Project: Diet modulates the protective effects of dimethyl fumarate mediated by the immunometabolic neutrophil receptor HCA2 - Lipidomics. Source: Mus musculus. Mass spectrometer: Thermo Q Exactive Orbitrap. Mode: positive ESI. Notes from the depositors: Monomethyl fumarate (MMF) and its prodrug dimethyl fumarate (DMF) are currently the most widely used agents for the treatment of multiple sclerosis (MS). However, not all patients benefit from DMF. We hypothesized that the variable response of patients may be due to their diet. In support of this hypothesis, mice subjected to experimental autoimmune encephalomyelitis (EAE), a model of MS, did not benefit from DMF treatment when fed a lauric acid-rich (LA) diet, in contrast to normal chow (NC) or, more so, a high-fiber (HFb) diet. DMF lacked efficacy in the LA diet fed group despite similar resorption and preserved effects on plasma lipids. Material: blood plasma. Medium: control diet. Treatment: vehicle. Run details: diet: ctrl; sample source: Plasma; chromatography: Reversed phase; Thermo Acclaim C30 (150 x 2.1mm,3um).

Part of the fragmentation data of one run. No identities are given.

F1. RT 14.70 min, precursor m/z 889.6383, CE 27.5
+++ >50% | 638.5867
++ 10-50% | 762.5799,91.9531,146.9828,86.0968,821.6432,91.9480,664.7603
+ <10% | 298.3216,680.8789

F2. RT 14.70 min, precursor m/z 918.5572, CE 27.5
+++ >50% | 850.5717
++ 10-50% | 91.9507,184.0734,167.9805
+ <10% | 462.7621,347.0579,357.1981,99.0408,137.8499,65.9916

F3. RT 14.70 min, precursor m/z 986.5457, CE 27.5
+++ >50% | 850.5753
++ 10-50% | 627.5352,341.3066,219.1761,91.9497
+ <10% | 203.1809,963.0298,156.1501,863.0085,535.6626

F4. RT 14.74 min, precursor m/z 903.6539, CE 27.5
+++ >50% | 652.6022,776.5957
++ 10-50% | 86.0967,146.9824,835.6717
+ <10% | 91.9497

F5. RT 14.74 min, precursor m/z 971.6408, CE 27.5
+++ >50% | 652.6033,776.5947
++ 10-50% | 835.6702,86.0965,146.9822
+ <10% | 91.9485,91.9544,652.4993,295.0713,309.2789

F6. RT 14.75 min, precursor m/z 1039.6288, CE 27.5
+++ >50% | 652.6011,776.5936
++ 10-50% | 835.6652,91.9527,86.0967
+ <10% | 146.9820,899.9259,844.6303,347.9229,948.1268

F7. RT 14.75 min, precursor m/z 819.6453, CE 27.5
+++ >50% | 184.0739
++ 10-50% | 91.9503
+ <10% | 185.0776,86.0966,91.9555

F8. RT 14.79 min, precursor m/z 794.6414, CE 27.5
+++ >50% | 184.0739
+ <10% | 91.9509,86.0970

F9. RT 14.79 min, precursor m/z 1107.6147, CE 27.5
+++ >50% | 652.6049,776.5906,91.9503
++ 10-50% | 835.6668,916.5139,890.1116,675.9919,1103.7179,185.0017,696.7079

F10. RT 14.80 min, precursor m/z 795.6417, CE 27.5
+++ >50% | 184.0739
+ <10% | 86.0968,264.2700,185.0767,91.9500

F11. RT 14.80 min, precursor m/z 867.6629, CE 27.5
+++ >50% | 184.0738
++ 10-50% | 91.9500,185.0777,91.9555
+ <10% | 86.0967,301.2403,308.2146

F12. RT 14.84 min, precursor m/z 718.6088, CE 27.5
+++ >50% | 184.0739
+ <10% | 91.9529

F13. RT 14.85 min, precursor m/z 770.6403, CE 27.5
+++ >50% | 184.0739
+ <10% | 91.9493,86.0968,651.1788,146.9826

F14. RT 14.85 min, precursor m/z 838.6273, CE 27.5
+++ >50% | 655.6132
++ 10-50% | 779.6049,146.9823,86.0966,654.6086,184.0740,653.6069,87.1000
+ <10% | 778.5967,148.9868

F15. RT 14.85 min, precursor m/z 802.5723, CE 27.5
+++ >50% | 184.0740
+ <10% | 91.9502,164.0090,185.0773,120.9664,186.0787

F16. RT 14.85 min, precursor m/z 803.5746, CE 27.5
+++ >50% | 184.0741
++ 10-50% | 185.0779,91.9519
+ <10% | 120.9668,662.5598,164.0088,186.0780,413.1993,537.2844,760.5291

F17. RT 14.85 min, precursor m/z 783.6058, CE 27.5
+++ >50% | 184.0739
++ 10-50% | 185.0775
+ <10% | 91.9494,338.2777,718.0336,245.0453,302.2715,321.2087,83.0857,57.0705

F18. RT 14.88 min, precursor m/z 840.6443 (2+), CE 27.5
+++ >50% | 184.0739
+ <10% | 516.8351,840.6555,146.9818,781.5790,185.0774,706.3375,655.6066,635.5936,670.4533

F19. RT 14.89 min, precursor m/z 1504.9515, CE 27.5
+++ >50% | 204.0872,186.0764
++ 10-50% | 264.2708,205.0906,265.2741,126.0557,144.0663,290.0880,138.0552,168.0654

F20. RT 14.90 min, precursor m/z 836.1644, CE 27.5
+++ >50% | 652.6027
++ 10-50% | 653.6060,86.0968,146.9823,776.5961,777.6008
+ <10% | 91.9540

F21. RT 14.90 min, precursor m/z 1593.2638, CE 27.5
+++ >50% | 184.0738
+ <10% | 652.6075,1439.1267,433.2382,454.5679,885.8777,653.6042,297.3752,331.2662,311.1662

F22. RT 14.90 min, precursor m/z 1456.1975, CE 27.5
+++ >50% | 652.6043
++ 10-50% | 776.5925,653.6043,835.6618,588.5874,179.0140

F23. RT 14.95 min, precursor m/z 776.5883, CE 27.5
+++ >50% | 184.0740,652.6016
++ 10-50% | 239.0957,241.0935,146.9822,185.0782,167.0561,225.0436,227.0412,91.9495

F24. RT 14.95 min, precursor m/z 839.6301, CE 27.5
+++ >50% | 146.9823,184.0738
++ 10-50% | 91.9492,86.0967,656.6037,634.5828,91.9556,780.6029,654.6071,655.6077

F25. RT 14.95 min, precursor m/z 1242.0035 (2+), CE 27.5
+++ >50% | 652.6022,776.5950
++ 10-50% | 835.6691,777.5984,653.6055,836.6721

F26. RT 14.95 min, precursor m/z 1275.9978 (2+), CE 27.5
+++ >50% | 652.6022,776.5955,835.6692
++ 10-50% | 777.5989,653.6060,836.6715

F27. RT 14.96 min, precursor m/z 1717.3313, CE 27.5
+++ >50% | 652.6031,776.5945
++ 10-50% | 653.6042,777.5969,835.6721,836.6685
+ <10% | 146.9821,652.7142,1393.6984,807.8692

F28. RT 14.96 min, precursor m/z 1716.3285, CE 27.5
+++ >50% | 776.5953,652.6024
++ 10-50% | 835.6686
+ <10% | 653.6066,146.9819,198.0893,734.2907,609.2090,223.4900

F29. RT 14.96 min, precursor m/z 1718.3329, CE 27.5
+++ >50% | 652.6040,653.6058,777.5997,776.5941
++ 10-50% | 835.6664,836.6783,654.6101,778.6064,837.6802,1477.6611

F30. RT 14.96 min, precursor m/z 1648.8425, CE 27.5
+++ >50% | 652.6024,776.5950
++ 10-50% | 835.6689
+ <10% | 653.6071,777.5978,146.9823

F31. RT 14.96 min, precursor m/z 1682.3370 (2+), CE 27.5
+++ >50% | 776.5940,652.6028,835.6688
++ 10-50% | 777.6014,836.6745,653.6072,1145.3544,1736.3055,508.9835,778.6064

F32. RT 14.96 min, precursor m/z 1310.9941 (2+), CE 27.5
+++ >50% | 776.5959,652.6024,835.6689,777.5966,836.6714
++ 10-50% | 653.6063,654.6083,778.6069
+ <10% | 837.6787,601.0925

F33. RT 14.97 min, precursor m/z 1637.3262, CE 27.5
+++ >50% | 184.0740,652.6038,776.6023
++ 10-50% | 777.6003,835.6779,146.9821,653.6074,484.6617,446.9026,427.9151

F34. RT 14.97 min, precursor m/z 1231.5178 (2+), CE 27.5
+++ >50% | 776.5961,652.6030,184.0736,653.6053,777.6071
++ 10-50% | 835.6735,836.6821,1813.8444,507.3318,487.3757

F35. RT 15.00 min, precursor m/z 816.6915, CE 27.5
+++ >50% | 184.0739
+ <10% | 185.0775,186.0783,86.0966

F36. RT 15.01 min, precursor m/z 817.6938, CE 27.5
+++ >50% | 184.0740
++ 10-50% | 185.0775
+ <10% | 186.0785,86.0966

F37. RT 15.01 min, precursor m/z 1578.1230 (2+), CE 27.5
+++ >50% | 776.5974,835.6679,652.6047,1199.8115
++ 10-50% | 777.5895,1411.1868,2228.9165,360.3553

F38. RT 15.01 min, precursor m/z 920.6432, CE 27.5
+++ >50% | 652.6037,776.6025
++ 10-50% | 91.9526,86.0968,835.6570,612.6068,146.9820,779.4708,694.8456,774.4308

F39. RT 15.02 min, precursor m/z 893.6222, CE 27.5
+++ >50% | 652.5994,776.5966
++ 10-50% | 86.0966,184.0744,91.9538,146.9818,109.8818,252.7576,259.0727
+ <10% | 92.9051

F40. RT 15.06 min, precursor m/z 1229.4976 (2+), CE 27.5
+++ >50% | 652.6015,776.5927,835.6694
++ 10-50% | 626.5853,750.5797,809.6573,627.5938,653.6084,836.6718,777.6046

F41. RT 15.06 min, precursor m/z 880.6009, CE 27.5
+++ >50% | 146.9820
++ 10-50% | 629.5486,753.5432,184.0746,86.0967,91.9487,91.9547,607.5604,812.6220,844.4222

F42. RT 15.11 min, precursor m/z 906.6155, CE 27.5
+++ >50% | 146.9821,91.9515
++ 10-50% | 655.5620,838.6326,779.5637,86.0966,429.0402,881.2891,520.3351,698.3183

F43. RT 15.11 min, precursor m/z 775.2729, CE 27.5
+++ >50% | 184.0740
++ 10-50% | 185.0771
+ <10% | 239.0955,167.0563,91.9493,86.0967,240.0973,225.0430,226.0429

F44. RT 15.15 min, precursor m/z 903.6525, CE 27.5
+++ >50% | 652.6024,776.5950
++ 10-50% | 86.0967,146.9820,835.6736,91.9505
+ <10% | 184.0742

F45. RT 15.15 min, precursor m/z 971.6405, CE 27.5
+++ >50% | 652.6033,776.5966
++ 10-50% | 91.9508,86.0967,289.2120,530.2892,181.9981
+ <10% | 172.1888

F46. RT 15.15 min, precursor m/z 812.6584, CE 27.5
+++ >50% | 146.9822,184.0739
++ 10-50% | 86.0967,629.5509,607.5676,753.5720,628.5939
+ <10% | 627.5883,91.9490,71.0858

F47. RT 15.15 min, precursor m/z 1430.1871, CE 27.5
+++ >50% | 626.5866,750.5778
++ 10-50% | 809.6552
+ <10% | 146.9821,1196.5645,308.8675

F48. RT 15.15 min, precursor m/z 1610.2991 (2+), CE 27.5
+++ >50% | 750.5737,626.5872,809.6572,751.5847
++ 10-50% | 627.5867,763.5744,826.5788,764.5757,810.6479,2073.6333

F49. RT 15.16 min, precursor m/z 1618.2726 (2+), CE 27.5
+++ >50% | 750.5845,809.6633,776.5917,626.5865,652.6020,777.5974,835.6711
++ 10-50% | 627.5921,653.6101,3213.8862

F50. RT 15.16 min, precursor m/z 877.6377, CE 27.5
+++ >50% | 626.5867,750.5798
++ 10-50% | 86.0967,184.0738,146.9822,809.6528
+ <10% | 91.9508

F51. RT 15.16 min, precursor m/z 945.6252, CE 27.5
+++ >50% | 626.5861,750.5799
++ 10-50% | 86.0966,809.6542,91.9510,146.9823
+ <10% | 604.6088,758.1476,117.8385,82.0034

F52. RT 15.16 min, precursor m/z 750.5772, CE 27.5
+++ >50% | 626.5891,91.9541
++ 10-50% | 146.9827,91.9477,750.5735,185.0766,416.1551,184.0748,259.1000,158.8289

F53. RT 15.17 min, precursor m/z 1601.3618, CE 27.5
+++ >50% | 184.0739
++ 10-50% | 626.5884,627.5938,750.5831
+ <10% | 751.5880,1314.2876,152.8631,271.0334,160.4961,158.9713

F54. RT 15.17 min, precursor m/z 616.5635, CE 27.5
+++ >50% | 616.5651
++ 10-50% | 91.9491,549.9047,82.1161,408.2866
+ <10% | 67.0549

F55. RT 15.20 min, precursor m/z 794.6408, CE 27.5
+++ >50% | 184.0740,264.2694,265.2728
++ 10-50% | 266.2763,91.9521
+ <10% | 252.2701,253.2725,283.2832,282.2813,86.0962

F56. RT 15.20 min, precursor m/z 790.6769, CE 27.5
+++ >50% | 184.0740
+ <10% | 185.0775,186.0786,86.0967

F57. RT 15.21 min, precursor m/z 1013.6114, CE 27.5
+++ >50% | 626.5875,750.5801,91.9529
++ 10-50% | 809.6557,86.0968,146.9823
+ <10% | 626.4910,122.8661,774.0956,309.2797

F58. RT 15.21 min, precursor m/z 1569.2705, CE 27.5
+++ >50% | 184.0738
++ 10-50% | 750.5685
+ <10% | 1558.3256,1260.8807,1217.7759,686.6512,531.0951,452.2584,185.0775,146.5728

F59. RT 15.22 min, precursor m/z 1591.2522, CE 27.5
+++ >50% | 626.5903,750.5835,751.5782,627.5889
++ 10-50% | 184.0732,944.2610,457.8794,248.1708,146.9814,273.1662

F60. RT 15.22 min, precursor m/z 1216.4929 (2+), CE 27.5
+++ >50% | 750.5815,626.5898,809.6533
++ 10-50% | 2285.4968,652.6027,627.5886,404.4416,680.0922,335.2263,840.9371
